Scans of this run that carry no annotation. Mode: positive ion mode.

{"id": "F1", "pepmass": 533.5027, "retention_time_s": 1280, "m_z": [163.0940, 179.1141, 219.2095, 237.2375, 245.1812, 254.1570, 255.1998, 263.2075, 277.1997, 279.2513, 280.2177, 285.1643, 302.2257, 399.9831, 402.2740, 413.2676, 429.4807, 431.3946, 435.9485, 447.3817, 448.3827, 451.3436, 459.3354, 471.3434, 473.4089, 474.3629, 475.2508, 487.4699, 488.4914, 495.4833, 498.5972, 507.1327, 509.3574, 515.4842, 516.6141, 524.9290], "height": [1, 2, 1, 3, 5, 60, 2, 12, 1, 2, 100, 1, 2, 2, 1, 1, 2, 1, 1, 2, 1, 2, 2, 3, 7, 7, 2, 3, 5, 1, 2, 1, 2, 8, 10, 9]}

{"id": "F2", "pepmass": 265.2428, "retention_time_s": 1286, "m_z": [81.0959, 95.0748, 96.0733, 109.0354, 110.0322, 111.0554, 122.0446, 123.0389, 124.0450, 125.0659, 135.1532, 136.1043, 137.0198, 138.1412, 139.0293, 148.0830, 149.0673, 150.0768, 151.0800, 152.1850, 153.1560, 162.1326, 163.0796, 164.1055, 165.1318, 166.1385, 167.0862, 176.1281, 177.1238, 180.1932, 191.1882, 206.1897, 245.2458, 246.2490, 247.2051, 247.8448], "height": [3, 3, 3, 5, 5, 2, 4, 4, 4, 3, 2, 4, 4, 4, 2, 2, 5, 5, 5, 3, 3, 2, 3, 3, 6, 4, 5, 2, 3, 2, 3, 3, 9, 10, 100, 3]}

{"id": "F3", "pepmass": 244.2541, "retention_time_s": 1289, "m_z": [67.0973, 81.0892, 83.0851, 93.1267, 95.0348, 105.0508, 107.1217, 109.1161, 119.0886, 121.0115, 123.1372, 125.1247, 133.0252, 135.0412, 147.1199, 149.1551, 151.1750, 161.1093, 162.0021, 163.1131, 165.1104, 175.1007, 189.2377, 189.8438, 203.2420, 204.0480, 226.2073], "height": [2, 12, 3, 3, 5, 3, 8, 14, 12, 41, 15, 1, 43, 29, 64, 46, 5, 71, 3, 38, 2, 100, 64, 2, 34, 1, 1]}

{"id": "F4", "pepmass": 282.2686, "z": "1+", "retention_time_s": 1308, "m_z": [123.0637, 128.0351, 137.0526, 142.0517, 143.1264, 149.0767, 150.0599, 151.1217, 156.0858, 157.0931, 163.1046, 165.1490, 166.2032, 167.1054, 170.1191, 171.1047, 180.1120, 181.1501, 184.1119, 185.1908, 186.1631, 191.1399, 198.1378, 199.1286, 212.2352, 226.2845, 245.2836, 246.2350, 247.2279, 264.2787, 265.2453], "height": [1, 2, 1, 1, 1, 2, 1, 2, 1, 1, 1, 1, 1, 1, 2, 1, 1, 1, 2, 2, 1, 1, 2, 1, 2, 2, 3, 8, 40, 21, 100]}

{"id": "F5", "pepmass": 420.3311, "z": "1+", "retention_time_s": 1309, "m_z": [171.0516, 266.2559, 267.2251, 402.4091, 403.2997], "height": [41, 27, 2, 7, 100]}

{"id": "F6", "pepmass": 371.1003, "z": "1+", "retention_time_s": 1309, "m_z": [90.0445, 94.0398, 116.9678, 149.0444, 159.0143, 174.9158, 185.0072, 192.8964, 195.0358, 207.8487, 223.0638, 229.2522, 235.7813, 252.9528, 266.9985, 268.9491, 276.8981, 281.0508, 285.0092, 299.0612, 310.9965, 329.0067, 339.0373, 353.0435, 355.0693], "height": [1, 1, 19, 5, 2, 1, 1, 3, 99, 2, 2, 2, 1, 3, 60, 8, 1, 10, 100, 6, 7, 6, 4, 2, 80]}

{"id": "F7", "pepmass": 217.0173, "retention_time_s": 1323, "m_z": [85.0641, 90.8746, 94.9900, 97.0284, 105.0640, 111.1050, 117.0556, 118.9356, 129.0472, 129.9531, 131.0950, 132.9533, 135.0566, 142.9785, 147.0291, 155.0396, 156.1433, 157.0551, 158.1216, 159.0603, 161.1500, 173.1002, 174.0528, 175.1175, 187.1299, 189.1013, 199.1091], "height": [3, 3, 1, 3, 6, 2, 2, 55, 5, 3, 4, 77, 4, 5, 100, 42, 3, 17, 2, 1, 40, 38, 3, 27, 1, 6, 56]}

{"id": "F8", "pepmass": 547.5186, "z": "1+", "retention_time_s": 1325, "m_z": [245.2242, 263.1669, 268.2056, 280.1844, 443.3580, 461.3545, 529.4495, 530.3713], "height": [6, 11, 32, 100, 4, 2, 2, 5]}

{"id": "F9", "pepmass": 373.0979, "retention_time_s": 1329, "m_z": [99.0459, 103.0843, 128.9540, 129.9128, 130.8468, 149.0432, 170.9437, 174.1846, 221.9456, 258.1371, 266.9976, 268.9952, 283.0504, 283.2627, 284.2660, 285.0096, 286.0092, 287.0061, 297.8565, 301.0596, 345.0273, 357.0675], "height": [3, 3, 5, 3, 3, 4, 3, 3, 3, 3, 7, 30, 4, 100, 39, 13, 12, 55, 3, 5, 3, 43]}

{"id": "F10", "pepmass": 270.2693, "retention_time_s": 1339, "m_z": [97.0724, 114.0006, 115.0953, 123.1369, 124.1322, 125.0554, 129.1517, 136.1264, 137.0661, 143.1876, 150.1618, 151.0911, 152.1538, 153.1233, 154.1823, 157.1335, 164.2136, 165.1517, 171.1850, 172.1207, 179.2037, 185.1282, 186.2320, 199.2084, 200.2056, 213.2645, 233.2266, 234.2167, 235.2502, 252.2589, 253.2558, 253.9751, 270.2719], "height": [1, 1, 1, 1, 1, 1, 2, 1, 1, 1, 2, 2, 1, 1, 1, 1, 1, 2, 2, 1, 2, 2, 2, 2, 1, 1, 6, 4, 49, 9, 100, 1, 21]}

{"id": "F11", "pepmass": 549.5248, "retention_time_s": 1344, "m_z": [184.1725, 194.1680, 237.1847, 246.2841, 247.2589, 255.1387, 264.2869, 265.2952, 267.1436, 268.2294, 269.2866, 270.2390, 280.2961, 281.2550, 282.2660, 322.3681, 375.4109, 392.4543, 409.3927, 444.3921, 459.6845, 462.4294, 464.2577, 465.2474, 475.4981, 486.2815, 487.5281, 489.4101, 491.6931, 506.1651, 513.6609, 527.9514, 531.4484, 532.4997, 533.4988, 540.8119], "height": [4, 3, 2, 3, 4, 2, 10, 5, 2, 27, 28, 15, 78, 100, 55, 2, 1, 2, 2, 9, 2, 7, 8, 4, 2, 5, 4, 6, 2, 3, 2, 2, 19, 9, 2, 3]}

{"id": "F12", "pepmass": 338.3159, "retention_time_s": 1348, "m_z": [85.0089, 125.1526, 135.0958, 142.1189, 151.0692, 159.9672, 163.8043, 164.8308, 166.0304, 171.9818, 190.9199, 199.2113, 203.1127, 226.1646, 242.0840, 248.2480, 250.2174, 252.1412, 254.2076, 268.1998, 275.8734, 277.1114, 278.9899, 280.2273, 281.1705, 282.3159, 287.7529, 292.3055, 293.2636, 294.1428, 296.3235, 304.2307, 310.1993, 320.3549, 321.3285, 322.2034], "height": [3, 7, 3, 10, 4, 3, 5, 3, 3, 8, 4, 6, 8, 17, 7, 11, 5, 4, 11, 8, 4, 5, 6, 8, 4, 19, 7, 13, 13, 12, 18, 5, 4, 100, 57, 5]}

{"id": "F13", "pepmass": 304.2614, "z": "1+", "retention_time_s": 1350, "m_z": [95.0263, 137.9016, 165.0947, 173.0963, 174.0996, 178.0943, 201.1271, 202.1306, 203.1794, 210.1626, 220.1411, 242.2139, 269.2260, 287.2361], "height": [2, 2, 2, 6, 11, 3, 46, 100, 4, 2, 5, 3, 5, 13]}

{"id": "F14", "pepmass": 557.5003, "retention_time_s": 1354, "m_z": [149.0988, 172.0856, 290.1846, 319.3468, 330.3389, 349.3587, 362.3877, 363.8841, 369.2929, 370.3131, 377.4081, 397.8538, 417.9608, 442.3709, 443.4627, 447.4154, 472.2387, 473.3587, 476.2255, 481.3138, 484.4641, 494.4226, 497.3777, 498.4558, 499.4347, 500.5372, 513.4805, 514.3180, 515.5272, 522.6115, 523.6033, 525.6151, 531.2386, 539.6006, 540.4440, 549.4648], "height": [10, 10, 43, 10, 10, 13, 12, 10, 13, 13, 10, 10, 22, 12, 18, 10, 23, 22, 13, 10, 9, 14, 35, 10, 29, 11, 10, 10, 18, 21, 14, 10, 15, 100, 100, 18]}

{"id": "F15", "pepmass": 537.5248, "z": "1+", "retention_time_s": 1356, "m_z": [234.2888, 251.2487, 252.2559, 253.3079, 268.2278, 269.2245, 270.2433, 281.1241, 282.1130, 285.1490, 299.1425, 307.3322, 365.3576, 377.1629, 379.4371, 396.4376, 452.4998, 463.3742, 475.4149, 477.3761, 478.4960, 479.3062, 484.3758, 495.4934, 501.5660, 503.7212, 504.3233, 505.2825, 519.4765, 520.2770, 521.2476, 529.1624], "height": [2, 3, 2, 1, 54, 100, 68, 5, 3, 1, 3, 2, 1, 1, 1, 1, 2, 2, 4, 7, 2, 2, 1, 1, 1, 2, 5, 5, 18, 23, 8, 2]}

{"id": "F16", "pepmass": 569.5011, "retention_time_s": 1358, "m_z": [195.0323, 231.0609, 301.1797, 302.2834, 385.3362, 427.3680, 434.8821, 449.2242, 451.4561, 465.3287, 466.4594, 468.3417, 469.3505, 483.3362, 484.2854, 485.1388, 486.8001, 488.5143, 491.5467, 505.7062, 506.5061, 507.3910, 509.3529, 511.0270, 512.2357, 513.0786, 523.3553, 525.2792, 527.3129, 533.2231, 534.4379, 551.4762, 552.4868, 553.5925, 561.2601, 562.1198], "height": [11, 8, 15, 23, 9, 11, 9, 12, 11, 74, 8, 9, 20, 100, 13, 22, 10, 16, 10, 10, 12, 24, 46, 36, 15, 9, 13, 17, 9, 11, 24, 79, 88, 26, 38, 10]}

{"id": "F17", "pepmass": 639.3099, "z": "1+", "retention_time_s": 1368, "m_z": [337.0232, 338.0270, 339.0288, 393.0862, 394.0897, 395.0915, 470.1212, 471.1231, 525.1805, 526.1836, 527.1859, 582.2455, 583.2482, 639.3114], "height": [3, 3, 2, 4, 8, 7, 2, 3, 2, 14, 30, 22, 100, 15]}

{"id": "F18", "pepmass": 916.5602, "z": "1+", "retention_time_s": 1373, "m_z": [95.0853, 109.1010, 147.1167, 189.1634, 239.0465, 245.2261, 295.1089, 337.0235, 393.0861, 469.1169, 525.1798, 581.2424, 637.3058], "height": [1, 1, 5, 1, 4, 1, 2, 23, 32, 11, 60, 100, 7]}

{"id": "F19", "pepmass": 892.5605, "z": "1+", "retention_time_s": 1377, "m_z": [256.2629, 337.0229, 393.0858, 469.1182, 525.1791, 581.2416, 637.3045], "height": [12, 2, 6, 2, 21, 100, 33]}

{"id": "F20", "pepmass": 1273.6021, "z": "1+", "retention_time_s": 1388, "m_z": [110.9046, 137.8545, 168.1748, 169.9090, 178.9582, 183.7989, 203.9160, 222.9029, 276.0653, 389.0086, 508.2018, 525.1748, 526.1583, 553.3773, 581.2416, 582.2357, 619.3055, 637.3022, 723.3409, 788.2748, 792.4396, 823.5546, 883.4099], "height": [5, 7, 7, 6, 8, 6, 6, 6, 6, 7, 7, 31, 8, 7, 100, 8, 7, 30, 7, 7, 6, 8, 6]}

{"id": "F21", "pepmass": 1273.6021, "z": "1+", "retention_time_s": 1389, "m_z": [469.1459, 525.2799, 581.3502, 637.4026], "height": [2, 14, 37, 100]}

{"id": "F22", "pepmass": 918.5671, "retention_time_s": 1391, "m_z": [263.2698, 264.2192, 280.2193, 281.2424, 282.3538, 581.4155, 582.4324, 583.4019, 637.3875, 638.3963, 639.3884, 640.4636], "height": [2, 2, 7, 5, 2, 1, 3, 2, 32, 91, 100, 2]}

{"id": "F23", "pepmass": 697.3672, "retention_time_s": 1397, "m_z": [258.1501, 393.0829, 426.9146, 495.7904, 525.1784, 531.0110, 534.4234, 558.9923, 581.2422, 637.3029, 659.2894], "height": [3, 6, 4, 3, 28, 4, 4, 4, 100, 21, 8]}

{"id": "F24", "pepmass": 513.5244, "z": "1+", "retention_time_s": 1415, "m_z": [102.0595, 142.0665, 143.9765, 164.0843, 211.0866, 229.0895, 256.2630, 257.2668, 258.2697, 328.7938, 461.9108, 509.6946], "height": [2, 2, 2, 2, 2, 2, 55, 100, 46, 2, 2, 2]}

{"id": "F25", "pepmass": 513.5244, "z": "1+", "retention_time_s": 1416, "m_z": [256.2227, 257.2275, 258.2196], "height": [54, 100, 56]}

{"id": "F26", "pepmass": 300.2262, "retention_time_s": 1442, "m_z": [123.0221, 156.1968, 200.1596, 203.1385, 219.1680, 223.1046, 226.9922, 237.1159, 240.1467, 240.9159, 254.1359, 257.1934, 264.9962, 266.1154, 271.3363, 272.3345, 282.2664, 283.2732, 291.6911], "height": [2, 2, 4, 2, 2, 5, 2, 2, 4, 2, 3, 4, 11, 4, 3, 9, 100, 50, 3]}

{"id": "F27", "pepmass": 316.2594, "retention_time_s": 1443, "m_z": [100.9209, 117.9880, 131.0482, 132.9367, 137.1386, 147.1080, 174.9859, 188.9094, 191.0549, 199.0695, 201.1227, 204.1189, 215.1202, 217.1659, 231.0987, 234.0713, 239.1057, 240.9355, 242.1543, 251.2217, 253.1438, 254.1424, 256.2354, 257.1537, 258.1328, 270.2979, 271.2242, 271.9204, 273.2267, 281.1229, 284.3045, 298.2522, 299.1593], "height": [5, 5, 5, 7, 4, 5, 6, 13, 9, 5, 4, 9, 13, 8, 20, 4, 11, 13, 13, 5, 10, 17, 43, 15, 10, 31, 20, 4, 8, 9, 5, 59, 100]}

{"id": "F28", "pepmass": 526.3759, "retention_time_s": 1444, "m_z": [167.9363, 184.0033, 185.0867, 186.1277, 258.2667, 421.2918, 440.9962, 463.4585, 465.2734, 466.3895, 468.3202, 469.2487, 470.2193, 471.1609, 481.4949, 490.4673, 491.3847, 506.4740, 508.4087, 509.5146], "height": [1, 10, 4, 3, 2, 2, 1, 6, 61, 8, 3, 3, 12, 2, 2, 1, 1, 4, 100, 11]}

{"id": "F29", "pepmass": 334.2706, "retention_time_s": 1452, "m_z": [128.9524, 221.7589, 304.2604, 317.1274, 334.2710], "height": [2, 2, 100, 2, 15]}

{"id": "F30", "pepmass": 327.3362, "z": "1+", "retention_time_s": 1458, "m_z": [98.9838, 105.0695, 164.9202, 174.9928, 196.8508, 196.9754, 228.1659, 268.2713, 299.3154, 321.3777], "height": [100, 11, 31, 19, 9, 8, 10, 61, 20, 9]}

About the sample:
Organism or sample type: Homo sapiens
Acquired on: LTQ Orbitrap Velos
Sample: method: lipidomics, positive mode; material: Calu-3 2B4 cells; time: 7 hours; treatment: MERS-CoV expressing RFP infection
Title: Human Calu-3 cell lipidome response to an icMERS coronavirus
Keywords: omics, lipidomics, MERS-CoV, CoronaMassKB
